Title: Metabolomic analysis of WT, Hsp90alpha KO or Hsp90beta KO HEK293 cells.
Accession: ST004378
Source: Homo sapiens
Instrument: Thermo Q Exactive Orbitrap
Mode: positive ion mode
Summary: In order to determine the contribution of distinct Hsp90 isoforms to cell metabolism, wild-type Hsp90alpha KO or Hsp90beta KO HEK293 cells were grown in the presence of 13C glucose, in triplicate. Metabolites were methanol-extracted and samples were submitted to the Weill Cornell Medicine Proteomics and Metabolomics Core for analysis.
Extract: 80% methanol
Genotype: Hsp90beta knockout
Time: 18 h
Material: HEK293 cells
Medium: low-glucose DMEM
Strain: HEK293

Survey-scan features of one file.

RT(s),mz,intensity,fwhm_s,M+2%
592,84.044,1.6e5,15,-
592,234.077,1.5e5,10,-
592,272.017,1.3e5,17,-
592,174.063,1.2e5,11,-
592,305.069,1.0e5,6,-
592,174.160,1.0e5,18,-
592,291.639,3.9e4,8,-
594,132.117,2.2e5,7,-
594,284.135,1.2e5,9,-
594,103.633,1.1e5,11,-
594,168.077,1.1e5,25,-
594,422.090,9.5e4,4,-
594,125.090,7.6e4,17,-
594,314.238,4.5e4,12,-
595,262.128,3.2e5,11,-
595,400.109,1.3e5,7,-
595,311.146,1.1e5,8,-
595,143.081,1.1e5,23,-
595,133.105,1.0e5,20,-
595,124.189,9.3e4,12,-
595,277.161,8.6e4,10,-
595,194.033,8.5e4,7,-
595,154.097,7.6e4,13,-
595,128.082,7.4e4,11,-
595,262.842,3.5e4,5,-
596,267.032,2.3e5,7,-
596,162.112,2.2e5,6,-
596,182.081,1.4e5,8,-
596,218.138,1.2e5,6,-
596,377.202,9.2e4,11,-
596,82.052,8.8e4,8,-
596,139.050,7.4e4,16,-
596,226.079,6.5e4,6,-
596,164.091,6.5e4,8,-
596,128.143,6.3e4,8,-
596,120.073,6.2e4,8,-
596,139.018,5.9e4,11,-
596,204.123,3.9e4,12,-
597,366.116,3.8e5,11,-
597,153.991,1.5e5,7,-
597,111.055,1.3e5,21,-
597,213.098,1.2e5,17,-
597,251.054,1.2e5,8,-
597,537.071,1.2e5,5,-
597,140.002,1.1e5,32,-
597,272.049,1.1e5,7,-
597,137.071,9.6e4,19,-
597,366.070,7.7e4,5,-
597,202.122,7.3e4,7,-
597,135.055,6.8e4,11,-
597,112.050,6.8e4,26,-
597,141.066,6.7e4,16,-
597,99.055,6.0e4,5,-
597,70.065,3.7e4,11,-
597,115.050,3.1e4,17,-
598,250.067,1.8e5,11,-
598,253.077,1.5e5,11,-
598,515.090,1.3e5,6,-
598,138.066,1.2e5,17,-
598,416.036,9.2e4,5,-
598,189.123,9.1e4,12,-
598,275.059,8.7e4,7,-
598,98.984,8.0e4,6,-
598,335.094,6.7e4,8,-
598,246.181,6.5e4,8,-
598,336.104,5.4e4,8,-
598,98.123,3.3e4,8,-
598,240.084,3.2e4,6,-
600,173.021,2.0e5,12,-
600,169.986,1.9e5,10,-
600,196.064,1.8e5,10,-
600,230.186,1.3e5,13,-
600,257.023,1.3e5,7,-
600,481.091,9.2e4,6,-
600,541.050,8.6e4,6,-
600,140.010,8.3e4,10,-
600,90.052,8.0e4,19,-
600,200.023,7.5e4,8,-
600,310.120,7.5e4,6,-
600,666.131,6.6e4,8,-
600,453.175,6.2e4,8,-
600,394.054,6.1e4,5,-
600,628.088,5.4e4,5,-
600,334.126,5.2e4,7,-
600,132.107,5.2e4,5,-
600,192.086,4.9e4,16,-
601,111.026,1.2e5,8,-
601,366.043,1.1e5,6,-
601,151.054,9.6e4,10,-
601,606.106,9.4e4,8,-
601,116.143,8.8e4,18,-
601,382.008,8.1e4,7,-
601,97.040,7.7e4,7,-
601,519.068,7.4e4,5,-
601,398.003,7.1e4,5,-
601,404.020,6.7e4,6,-
601,230.027,6.0e4,7,-
601,453.081,5.9e4,5,-
601,119.090,5.7e4,19,-
601,193.064,5.5e4,7,-
